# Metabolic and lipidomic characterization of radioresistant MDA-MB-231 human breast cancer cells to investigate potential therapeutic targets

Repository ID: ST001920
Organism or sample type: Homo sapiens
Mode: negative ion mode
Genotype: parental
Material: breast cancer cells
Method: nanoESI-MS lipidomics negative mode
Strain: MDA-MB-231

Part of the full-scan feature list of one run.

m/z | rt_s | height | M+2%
609.0 | 37 | 6.1e3 | -
610.2 | 37 | 5.7e3 | -
785.7 | 38 | 1.1e4 | -
760.7 | 38 | 6.7e3 | -
565.2 | 38 | 9.9e3 | -
562.0 | 38 | 7.5e3 | -
566.2 | 38 | 6.9e3 | -
584.7 | 38 | 1.1e4 | -
788.5 | 38 | 9.5e3 | -
759.9 | 38 | 6.1e3 | -
564.1 | 38 | 1.1e4 | -
539.1 | 38 | 5.6e3 | -
787.6 | 38 | 7.2e3 | -
561.2 | 39 | 7.7e3 | -
565.0 | 39 | 1.1e4 | -
887.7 | 39 | 6.4e3 | -
560.9 | 39 | 6.2e3 | -
594.2 | 39 | 9.9e3 | -
807.7 | 39 | 6.0e3 | -
761.4 | 39 | 6.4e3 | -
563.2 | 39 | 1.6e4 | -
558.9 | 39 | 6.5e3 | -
562.6 | 39 | 1.1e4 | -
760.1 | 39 | 7.9e3 | -
562.1 | 39 | 7.9e3 | -
885.7 | 39 | 7.5e3 | -
789.5 | 39 | 6.0e3 | -
537.0 | 40 | 1.2e4 | -
566.1 | 40 | 6.9e3 | -
887.6 | 40 | 6.8e3 | -
585.6 | 40 | 9.2e3 | -
885.6 | 40 | 8.3e3 | -
536.8 | 40 | 9.4e3 | -
585.1 | 40 | 1.1e4 | -
536.2 | 40 | 6.3e3 | -
559.1 | 40 | 5.8e3 | -
560.8 | 40 | 5.7e3 | -
887.6 | 41 | 7.6e3 | -
760.1 | 41 | 7.5e3 | -
561.9 | 41 | 6.3e3 | -
563.5 | 41 | 1.4e4 | -
594.2 | 41 | 1.1e4 | -
608.2 | 41 | 5.9e3 | -
885.6 | 41 | 8.7e3 | -
585.1 | 41 | 1.1e4 | -
786.5 | 41 | 1.0e4 | -
578.1 | 41 | 6.6e3 | -
747.6 | 41 | 6.2e3 | -
568.2 | 41 | 5.9e3 | -
509.1 | 41 | 5.7e3 | -
586.8 | 41 | 7.6e3 | -
535.0 | 42 | 9.9e3 | -
788.5 | 42 | 9.4e3 | -
787.9 | 42 | 7.3e3 | -
785.3 | 42 | 7.0e3 | -
885.7 | 42 | 8.8e3 | -
887.6 | 42 | 7.0e3 | -
786.9 | 43 | 9.8e3 | -
566.1 | 43 | 7.2e3 | -
788.0 | 43 | 6.4e3 | -
787.2 | 43 | 7.4e3 | -
559.1 | 43 | 6.0e3 | -
587.0 | 44 | 7.2e3 | -
509.1 | 44 | 5.9e3 | -
535.4 | 44 | 8.3e3 | -
863.5 | 44 | 5.6e3 | -
788.1 | 44 | 8.8e3 | -
537.1 | 44 | 1.2e4 | -
584.5 | 44 | 1.1e4 | -
561.1 | 44 | 7.2e3 | -
747.6 | 44 | 5.7e3 | -
585.0 | 44 | 1.1e4 | -
785.9 | 44 | 1.1e4 | -
608.6 | 44 | 6.2e3 | -
534.4 | 44 | 5.7e3 | -
536.1 | 45 | 6.7e3 | -
788.5 | 45 | 8.7e3 | -
594.2 | 45 | 9.9e3 | -
564.9 | 45 | 1.0e4 | -
787.4 | 45 | 7.1e3 | -
564.2 | 45 | 1.2e4 | -
584.7 | 45 | 1.1e4 | -
560.7 | 45 | 5.9e3 | -
611.0 | 45 | 5.6e3 | -
786.3 | 46 | 9.9e3 | -
760.5 | 46 | 7.7e3 | -
760.2 | 46 | 9.7e3 | -
886.6 | 46 | 5.6e3 | -
610.5 | 46 | 6.0e3 | -
785.5 | 46 | 8.8e3 | -
586.2 | 46 | 6.8e3 | -
584.8 | 46 | 1.2e4 | -
747.6 | 46 | 5.7e3 | -
761.4 | 47 | 6.0e3 | -
585.3 | 47 | 9.5e3 | -
788.2 | 47 | 9.3e3 | -
537.0 | 47 | 1.2e4 | -
585.8 | 47 | 5.9e3 | -
509.1 | 47 | 5.9e3 | -
561.3 | 47 | 8.1e3 | -
565.3 | 48 | 9.0e3 | -
566.1 | 48 | 8.2e3 | -
593.7 | 48 | 6.4e3 | -
785.3 | 48 | 5.6e3 | -
584.2 | 48 | 7.5e3 | -
596.3 | 48 | 6.0e3 | -
564.2 | 48 | 1.0e4 | -
583.1 | 49 | 5.9e3 | -
566.3 | 49 | 6.5e3 | -
610.9 | 49 | 5.9e3 | -
788.4 | 49 | 1.0e4 | -
759.6 | 49 | 6.0e3 | -
568.1 | 49 | 5.7e3 | -
887.6 | 50 | 6.1e3 | -
586.9 | 50 | 7.7e3 | -
561.2 | 50 | 7.0e3 | -
534.4 | 50 | 6.4e3 | -
584.9 | 50 | 1.1e4 | -
594.4 | 50 | 8.2e3 | -
787.5 | 50 | 7.3e3 | -
536.5 | 50 | 7.1e3 | -
586.7 | 50 | 7.4e3 | -
863.6 | 50 | 5.8e3 | -
562.6 | 51 | 1.4e4 | -
785.8 | 51 | 1.1e4 | -
535.1 | 51 | 1.0e4 | -
887.7 | 51 | 6.6e3 | -
760.2 | 51 | 8.1e3 | -
608.3 | 51 | 5.8e3 | -
789.2 | 51 | 5.6e3 | -
885.6 | 52 | 9.2e3 | -
760.4 | 52 | 7.7e3 | -
509.1 | 52 | 6.0e3 | -
786.3 | 52 | 1.1e4 | -
537.3 | 52 | 9.4e3 | -
594.3 | 52 | 7.7e3 | -
759.8 | 52 | 6.5e3 | -
596.2 | 52 | 5.8e3 | -
747.6 | 52 | 6.5e3 | -
596.2 | 52 | 5.9e3 | -
578.2 | 52 | 6.0e3 | -
818.5 | 53 | 6.0e3 | -
586.5 | 53 | 6.7e3 | -
562.5 | 53 | 1.1e4 | -
585.3 | 53 | 9.4e3 | -
560.7 | 53 | 6.1e3 | -
566.4 | 53 | 5.8e3 | -
561.0 | 53 | 7.6e3 | -
594.2 | 53 | 9.1e3 | -
559.0 | 53 | 6.2e3 | -
536.8 | 54 | 9.8e3 | -
564.4 | 54 | 9.3e3 | -
608.9 | 54 | 6.1e3 | -
534.8 | 54 | 8.5e3 | -
564.2 | 54 | 1.2e4 | -
788.6 | 54 | 8.9e3 | -
586.0 | 54 | 7.1e3 | -
887.6 | 54 | 6.8e3 | -
536.1 | 54 | 6.6e3 | -
610.6 | 54 | 5.6e3 | -
585.0 | 54 | 1.1e4 | -
561.3 | 54 | 7.6e3 | -
747.6 | 54 | 6.0e3 | -
563.0 | 54 | 1.8e4 | -
566.2 | 54 | 6.9e3 | -
610.2 | 54 | 5.9e3 | -
564.7 | 55 | 9.5e3 | -
594.2 | 55 | 9.4e3 | -
760.6 | 55 | 6.3e3 | -
563.2 | 55 | 1.5e4 | -
562.3 | 55 | 6.3e3 | -
537.1 | 56 | 1.4e4 | -
785.8 | 56 | 1.0e4 | -
594.2 | 56 | 1.0e4 | -
885.6 | 56 | 9.3e3 | -
565.4 | 56 | 8.4e3 | -
563.8 | 56 | 9.0e3 | -
760.3 | 56 | 8.1e3 | -
608.8 | 56 | 5.8e3 | -
786.2 | 56 | 9.5e3 | -
747.6 | 56 | 6.2e3 | -
594.6 | 56 | 5.9e3 | -
564.1 | 57 | 1.1e4 | -
566.1 | 57 | 8.1e3 | -
565.1 | 57 | 1.2e4 | -
785.2 | 57 | 6.2e3 | -
616.0 | 57 | 5.7e3 | -
587.1 | 57 | 8.6e3 | -
785.7 | 58 | 8.3e3 | -
561.1 | 58 | 7.3e3 | -
534.6 | 58 | 5.8e3 | -
595.2 | 58 | 5.6e3 | -
885.6 | 58 | 8.9e3 | -
559.1 | 58 | 6.9e3 | -
584.5 | 58 | 8.7e3 | -
887.6 | 58 | 6.8e3 | -
578.1 | 58 | 5.8e3 | -
788.4 | 58 | 9.4e3 | -
562.1 | 59 | 8.4e3 | -
560.9 | 59 | 6.8e3 | -
610.4 | 59 | 6.0e3 | -
565.0 | 59 | 1.2e4 | -
536.2 | 59 | 7.1e3 | -
586.8 | 59 | 6.9e3 | -
785.8 | 59 | 9.7e3 | -
608.9 | 59 | 6.7e3 | -
585.0 | 59 | 1.1e4 | -
584.7 | 60 | 1.0e4 | -
535.1 | 60 | 1.0e4 | -
585.5 | 60 | 8.5e3 | -
594.2 | 60 | 9.9e3 | -
565.7 | 60 | 6.8e3 | -
788.6 | 60 | 8.9e3 | -
585.3 | 61 | 1.1e4 | -
537.3 | 61 | 9.4e3 | -
586.8 | 61 | 7.4e3 | -
561.2 | 61 | 6.7e3 | -
788.9 | 61 | 7.0e3 | 29
537.1 | 61 | 1.2e4 | -
559.1 | 61 | 6.1e3 | -
747.7 | 61 | 5.8e3 | -
885.7 | 61 | 9.1e3 | -
536.0 | 62 | 6.2e3 | -
586.0 | 62 | 7.0e3 | -
582.8 | 62 | 6.4e3 | -
887.6 | 62 | 6.3e3 | -
788.3 | 62 | 9.8e3 | -
508.9 | 62 | 5.9e3 | -
584.4 | 62 | 9.6e3 | -
566.2 | 62 | 7.8e3 | -
584.2 | 62 | 6.3e3 | -
563.2 | 63 | 1.5e4 | -
584.9 | 63 | 1.2e4 | -
585.2 | 63 | 1.0e4 | -
535.1 | 63 | 9.7e3 | -
561.9 | 63 | 7.2e3 | -
760.4 | 63 | 7.9e3 | -
759.9 | 63 | 7.2e3 | -
535.5 | 63 | 6.8e3 | -
562.2 | 63 | 1.1e4 | -
788.0 | 63 | 6.6e3 | -
863.7 | 63 | 5.7e3 | -
611.1 | 64 | 5.7e3 | -
788.6 | 64 | 8.6e3 | -
584.7 | 64 | 9.9e3 | -
609.0 | 64 | 6.5e3 | -
563.8 | 64 | 9.0e3 | -
561.5 | 64 | 6.3e3 | -
565.1 | 64 | 1.0e4 | -
788.3 | 64 | 9.2e3 | -
596.2 | 64 | 5.6e3 | -
593.8 | 65 | 5.9e3 | -
807.8 | 65 | 5.6e3 | -
565.6 | 65 | 7.1e3 | -
610.4 | 65 | 6.8e3 | -
789.3 | 65 | 5.8e3 | -
535.1 | 65 | 1.2e4 | -
785.5 | 65 | 7.2e3 | -
538.1 | 65 | 5.6e3 | -
594.1 | 66 | 9.0e3 | -
787.6 | 66 | 6.1e3 | -
558.7 | 66 | 5.7e3 | -
565.0 | 66 | 1.1e4 | -
582.8 | 66 | 5.6e3 | -
563.0 | 66 | 1.7e4 | -
760.0 | 66 | 7.4e3 | -
611.0 | 66 | 5.7e3 | -
585.6 | 66 | 8.9e3 | -
585.1 | 66 | 1.0e4 | -
786.3 | 66 | 1.1e4 | -
610.6 | 66 | 6.5e3 | -
788.5 | 67 | 8.4e3 | -
537.0 | 67 | 1.3e4 | -
584.2 | 67 | 7.1e3 | -
786.1 | 67 | 1.1e4 | -
887.6 | 67 | 7.2e3 | -
559.1 | 67 | 5.9e3 | -
563.7 | 67 | 6.2e3 | -
885.6 | 68 | 8.4e3 | -
584.8 | 68 | 1.1e4 | -
535.3 | 68 | 8.8e3 | -
562.3 | 68 | 7.1e3 | -
863.6 | 68 | 5.8e3 | -
584.3 | 68 | 7.8e3 | -
536.1 | 68 | 6.3e3 | -
563.6 | 68 | 1.3e4 | -
565.1 | 68 | 1.2e4 | -
887.6 | 68 | 7.1e3 | -
586.0 | 68 | 6.2e3 | -
578.1 | 68 | 5.7e3 | -
608.5 | 69 | 5.9e3 | -
586.8 | 69 | 8.1e3 | -
584.8 | 69 | 1.1e4 | -
564.3 | 69 | 1.0e4 | -
759.9 | 69 | 6.9e3 | -
566.2 | 69 | 7.5e3 | -
747.6 | 69 | 5.9e3 | -
786.3 | 69 | 1.2e4 | -
565.8 | 69 | 6.1e3 | -
586.1 | 70 | 6.5e3 | -
785.7 | 70 | 9.5e3 | -
536.6 | 70 | 8.6e3 | -
561.1 | 70 | 8.0e3 | -
578.0 | 70 | 6.1e3 | -
584.3 | 70 | 8.6e3 | -
534.6 | 70 | 7.0e3 | -
788.4 | 70 | 9.7e3 | -
509.1 | 70 | 6.0e3 | -
563.1 | 70 | 1.6e4 | -
568.2 | 70 | 5.7e3 | -
535.0 | 70 | 1.1e4 | -
537.1 | 71 | 1.2e4 | -
885.6 | 71 | 1.0e4 | -
558.9 | 71 | 6.5e3 | -
536.7 | 71 | 1.0e4 | -
787.8 | 71 | 7.6e3 | -
587.1 | 71 | 7.4e3 | -
565.1 | 71 | 1.0e4 | -
586.5 | 71 | 7.0e3 | -
509.2 | 71 | 6.6e3 | -
566.2 | 71 | 7.3e3 | -
835.6 | 71 | 6.0e3 | -
887.6 | 71 | 6.2e3 | -
587.3 | 71 | 5.6e3 | -
584.0 | 72 | 6.8e3 | -
584.8 | 72 | 1.2e4 | -
785.7 | 72 | 9.1e3 | -
594.2 | 72 | 1.0e4 | -
558.9 | 72 | 6.5e3 | -
760.2 | 72 | 7.6e3 | -
759.9 | 72 | 6.2e3 | -
610.1 | 72 | 5.8e3 | -
886.6 | 72 | 5.8e3 | -
563.0 | 72 | 1.6e4 | -
565.4 | 72 | 1.0e4 | -
586.9 | 72 | 8.0e3 | -
562.1 | 73 | 7.5e3 | -
563.1 | 73 | 1.7e4 | -
535.1 | 73 | 1.0e4 | -
787.2 | 73 | 7.0e3 | -
616.1 | 73 | 5.9e3 | -
885.6 | 74 | 7.7e3 | -
785.5 | 74 | 7.3e3 | -
585.0 | 74 | 1.3e4 | -
536.2 | 74 | 6.6e3 | -
566.4 | 74 | 5.9e3 | -
747.6 | 74 | 6.1e3 | -
561.9 | 74 | 6.3e3 | -
610.5 | 74 | 5.8e3 | -
565.1 | 75 | 1.0e4 | -
608.9 | 75 | 7.1e3 | -
587.3 | 75 | 6.2e3 | -
786.8 | 75 | 1.1e4 | -
760.1 | 75 | 8.2e3 | -
586.3 | 75 | 6.9e3 | -
786.1 | 75 | 1.1e4 | -
788.0 | 75 | 9.2e3 | -
887.6 | 75 | 7.5e3 | -
586.0 | 75 | 6.4e3 | -
610.5 | 75 | 5.9e3 | -
759.4 | 75 | 5.6e3 | -
537.3 | 75 | 1.2e4 | -
568.2 | 75 | 6.2e3 | -
785.7 | 75 | 9.6e3 | -
760.7 | 75 | 6.6e3 | -
595.2 | 75 | 5.8e3 | -
788.5 | 75 | 9.9e3 | -
562.0 | 75 | 6.2e3 | -
596.4 | 75 | 6.0e3 | -
536.6 | 76 | 8.4e3 | -
564.8 | 76 | 1.1e4 | -
759.9 | 76 | 7.7e3 | -
509.1 | 76 | 5.7e3 | -
584.3 | 76 | 9.5e3 | -
565.7 | 76 | 7.6e3 | -
566.3 | 76 | 6.9e3 | -
785.9 | 76 | 9.6e3 | -
559.0 | 76 | 6.7e3 | -
785.3 | 76 | 5.8e3 | -
885.6 | 76 | 9.1e3 | -
747.6 | 77 | 6.3e3 | -
788.2 | 77 | 9.6e3 | -
582.7 | 77 | 5.9e3 | -
587.2 | 77 | 7.0e3 | -
536.0 | 77 | 6.0e3 | -
609.1 | 77 | 5.9e3 | -
585.1 | 77 | 1.2e4 | -
887.7 | 77 | 7.8e3 | -
608.5 | 77 | 5.6e3 | -
788.4 | 78 | 9.4e3 | -
565.9 | 78 | 6.6e3 | -
537.0 | 78 | 1.4e4 | -
608.2 | 78 | 6.1e3 | -
594.2 | 78 | 1.1e4 | -
558.8 | 79 | 6.5e3 | -
536.2 | 79 | 7.1e3 | -
536.0 | 79 | 6.9e3 | -
534.5 | 79 | 6.7e3 | -
584.6 | 79 | 1.1e4 | -
559.0 | 79 | 6.6e3 | -
